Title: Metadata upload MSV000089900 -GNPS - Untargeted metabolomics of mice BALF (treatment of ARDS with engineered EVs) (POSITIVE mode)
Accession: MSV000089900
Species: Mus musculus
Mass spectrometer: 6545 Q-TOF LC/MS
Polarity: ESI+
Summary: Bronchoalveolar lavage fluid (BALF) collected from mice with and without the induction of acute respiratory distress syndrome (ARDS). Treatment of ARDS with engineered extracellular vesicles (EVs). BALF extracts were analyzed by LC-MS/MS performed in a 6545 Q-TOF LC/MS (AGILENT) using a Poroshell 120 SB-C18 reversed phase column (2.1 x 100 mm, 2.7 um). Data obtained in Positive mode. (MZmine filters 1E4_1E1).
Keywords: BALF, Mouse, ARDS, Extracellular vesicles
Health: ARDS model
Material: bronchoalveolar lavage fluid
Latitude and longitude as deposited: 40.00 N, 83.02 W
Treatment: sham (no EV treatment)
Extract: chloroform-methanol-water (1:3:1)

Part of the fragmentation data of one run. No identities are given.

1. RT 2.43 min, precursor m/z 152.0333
#m/z	abundance %
53.014	49.0
58.066	30.9
59.072	76.2
69.010	41.9
96.020	100.0
110.033	19.0
124.016	79.2
135.030	50.0

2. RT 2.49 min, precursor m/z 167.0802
#m/z	abundance %
68.983	10.4
75.020	23.7
88.951	26.9
95.062	25.3
102.941	14.7
107.005	8.5
108.926	18.6
119.010	21.3
120.953	100.0
121.952	6.3
122.973	30.4
129.843	4.0
139.999	19.3
140.985	14.9
143.004	12.9
149.985	5.8

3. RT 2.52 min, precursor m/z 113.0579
#m/z	abundance %
55.052	40.1
68.982	32.0
76.928	100.0
77.040	26.3
80.048	15.0
92.998	7.2
95.007	34.1

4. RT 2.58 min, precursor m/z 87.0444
#m/z	abundance %
55.956	3.5
56.943	3.9
58.953	5.6
68.982	47.0
69.033	11.3
71.978	8.1
87.044	100.0

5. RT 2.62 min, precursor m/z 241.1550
#m/z	abundance %
55.051	6.6
56.963	1.2
61.040	36.6
84.956	1.1
118.122	2.6
125.017	1.4
128.946	4.9
142.950	14.3
150.926	2.4
158.960	2.0
159.033	3.9
166.913	1.3
172.932	1.8
181.027	26.0
186.826	1.8
190.908	5.1
191.919	1.4
196.095	1.8
196.896	3.2
204.913	3.3
208.915	2.6
241.157	100.0

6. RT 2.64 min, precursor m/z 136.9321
#m/z	abundance %
106.965	1.9
108.988	2.4
109.020	2.3
119.011	11.9
127.928	3.8
136.932	100.0

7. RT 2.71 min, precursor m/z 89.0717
#m/z	abundance %
56.942	7.2
57.070	8.9
59.008	10.9
60.951	2.7
60.986	74.5
70.980	24.0
72.043	57.5
76.979	10.2
89.072	100.0

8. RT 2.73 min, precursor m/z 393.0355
#m/z	abundance %
156.982	100.0
256.998	13.6
275.009	31.3

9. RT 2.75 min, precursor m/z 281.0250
#m/z	abundance %
55.018	8.9
62.982	16.4
119.004	6.1
135.003	10.1
146.970	6.6
149.044	3.5
162.999	100.0
181.012	9.7
217.010	20.9
235.010	7.7
245.005	10.5
263.011	3.5

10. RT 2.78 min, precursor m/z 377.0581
#m/z	abundance %
94.993	3.5
126.053	3.5
140.924	3.6
153.039	8.3
154.971	18.6
156.981	3.2
160.973	3.9
169.059	3.7
197.028	4.7
211.981	4.9
223.008	9.7
240.939	5.8
241.021	100.0
244.962	8.7
248.958	5.7
259.032	54.9
260.994	3.7
273.932	11.0
279.006	6.0
284.934	3.7
308.876	5.9
316.936	4.3

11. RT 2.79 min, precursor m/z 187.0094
#m/z	abundance %
55.016	26.6
57.071	19.9
67.004	15.0
68.984	35.9
84.995	25.5
88.038	24.7
98.994	58.1
101.026	14.8
102.969	21.0
118.924	4.7
122.955	3.5
122.991	8.9
124.990	7.4
130.890	9.1
136.933	18.7
137.157	4.4
138.973	12.1
140.952	3.2
141.005	19.5
162.927	5.6
168.999	100.0
169.045	3.1

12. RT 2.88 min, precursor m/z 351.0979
#m/z	abundance %
98.975	11.7
100.990	9.1
143.004	18.1
159.000	12.7
161.014	7.1
169.004	7.5
172.931	4.2
185.008	9.0
187.031	17.9
203.023	100.0
204.973	3.3
229.038	3.1
247.048	18.2
249.000	4.7

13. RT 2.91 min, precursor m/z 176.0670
#m/z	abundance %
56.965	22.8
73.047	20.7
84.044	34.5
84.960	32.6
98.060	13.4
98.973	3.8
124.992	24.8
130.989	1.7
176.068	100.0

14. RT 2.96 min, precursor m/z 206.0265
#m/z	abundance %
102.964	10.0
170.049	24.5
173.029	2.5
173.988	4.8
174.023	10.4
174.089	0.8
187.949	4.1
206.027	100.0

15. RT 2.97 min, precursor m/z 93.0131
#m/z	abundance %
50.000	3.0
60.951	9.4
60.984	10.4
63.000	4.2
74.932	17.0
75.003	38.5
85.027	4.0
93.013	100.0

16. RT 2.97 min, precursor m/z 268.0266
#m/z	abundance %
76.039	12.4
112.994	35.6
113.015	3.3
114.068	17.9
118.917	17.6
134.942	22.4
136.064	27.6
136.932	100.0
147.934	41.4
153.020	10.1
159.897	12.4
163.968	28.6
209.210	3.6
221.907	14.4
221.925	4.1
222.033	29.7
222.064	4.3
231.953	9.5
232.007	5.7
249.947	7.5
268.024	33.6

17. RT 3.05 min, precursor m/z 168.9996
#m/z	abundance %
55.019	2.2
95.010	2.1
118.921	5.9
125.008	1.8
132.902	2.3
136.931	20.0
136.955	1.9
149.019	4.1
150.895	4.3
150.989	6.1
151.037	3.5
169.000	100.0

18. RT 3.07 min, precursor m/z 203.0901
#m/z	abundance %
56.965	28.3
74.930	34.2
80.950	23.9
87.043	32.6
98.981	21.8
112.991	29.3
117.011	18.3
120.956	12.2
122.973	18.1
124.944	10.2
125.023	12.5
134.898	7.5
136.985	20.7
138.971	13.4
148.956	13.1
152.982	100.0
164.929	24.4
166.995	20.8
170.907	14.2
170.989	16.1
171.062	70.1
185.002	12.4

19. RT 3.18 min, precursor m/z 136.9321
#m/z	abundance %
86.956	8.1
101.010	3.8
118.922	18.1
136.932	100.0

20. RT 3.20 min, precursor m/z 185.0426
#m/z	abundance %
102.947	4.3
136.985	7.8
139.155	1.1
151.930	1.5
152.947	2.8
152.978	14.2
166.937	7.3
166.961	25.5
166.996	21.2
167.049	6.5
167.108	6.4
167.176	1.6
167.198	0.9
168.005	1.7
176.814	0.8
185.043	100.0

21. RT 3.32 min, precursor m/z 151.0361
#m/z	abundance %
73.001	4.7
74.931	3.5
88.951	6.9
107.999	1.6
118.916	4.0
118.985	13.9
122.011	10.6
122.941	4.4
127.999	25.5
128.044	2.1
130.963	12.7
132.895	41.7
132.960	27.1
133.026	45.7
133.056	1.7
136.931	3.3
151.035	100.0

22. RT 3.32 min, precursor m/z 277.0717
#m/z	abundance %
75.963	5.3
180.949	30.0
198.935	28.6
217.233	3.1
228.925	10.8
230.983	30.8
231.051	10.1
240.861	4.0
240.919	3.6
242.882	45.1
244.913	21.9
244.929	27.2
244.986	15.8
245.170	1.9
247.287	4.8
258.841	7.3
258.891	24.1
258.924	10.5
258.958	11.0
277.072	100.0

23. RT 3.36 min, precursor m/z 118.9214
#m/z	abundance %
68.983	8.6
86.964	18.4
88.998	3.3
90.903	5.8
90.983	4.2
100.973	3.9
101.009	100.0
118.921	30.0

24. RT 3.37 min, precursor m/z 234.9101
#m/z	abundance %
154.964	7.4
189.008	10.6
189.046	7.1
202.796	2.7
212.030	12.3
216.945	13.5
216.988	6.8
217.161	7.6
234.908	100.0

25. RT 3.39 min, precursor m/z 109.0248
#m/z	abundance %
62.981	11.6
76.928	30.2
76.964	4.6
76.997	3.6
79.013	74.9
80.948	14.4
80.992	2.4
84.960	8.2
90.979	68.1
109.025	100.0

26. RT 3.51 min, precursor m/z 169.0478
#m/z	abundance %
53.038	4.2
55.018	4.4
56.963	18.6
84.960	4.0
88.999	9.3
90.947	5.6
95.009	3.3
98.984	5.6
103.016	4.4
104.995	7.3
118.921	27.9
119.011	11.0
136.932	100.0
136.972	3.2
140.951	3.1

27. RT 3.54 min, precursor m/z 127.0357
#m/z	abundance %
70.980	5.0
76.929	5.3
76.997	2.7
93.012	5.2
94.974	9.3
95.010	0.7
97.976	7.9
97.996	1.3
108.956	13.5
108.990	2.3
109.025	22.3
110.943	8.3
127.035	100.0

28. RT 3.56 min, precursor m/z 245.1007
#m/z	abundance %
84.960	10.4
86.097	7.9
87.054	4.8
100.116	7.0
118.920	3.3
120.955	9.8
145.029	3.6
147.962	11.5
157.899	7.7
166.895	12.2
180.877	4.6
180.955	11.8
181.133	4.4
194.859	9.2
194.927	3.5
196.861	3.7
198.927	5.0
200.898	5.4
206.974	4.2
213.070	3.6
226.911	3.8
245.102	100.0

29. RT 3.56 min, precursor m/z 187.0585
#m/z	abundance %
82.945	0.7
103.947	0.6
104.939	2.8
118.964	0.8
127.038	1.5
136.930	6.4
154.952	0.9
154.978	1.6
168.928	0.6
168.958	15.2
187.058	100.0

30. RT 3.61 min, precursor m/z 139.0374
#m/z	abundance %
59.007	12.2
64.948	26.5
74.931	100.0
80.950	30.4
88.949	43.4
92.990	32.0
93.008	4.1
98.973	27.8
121.004	40.1
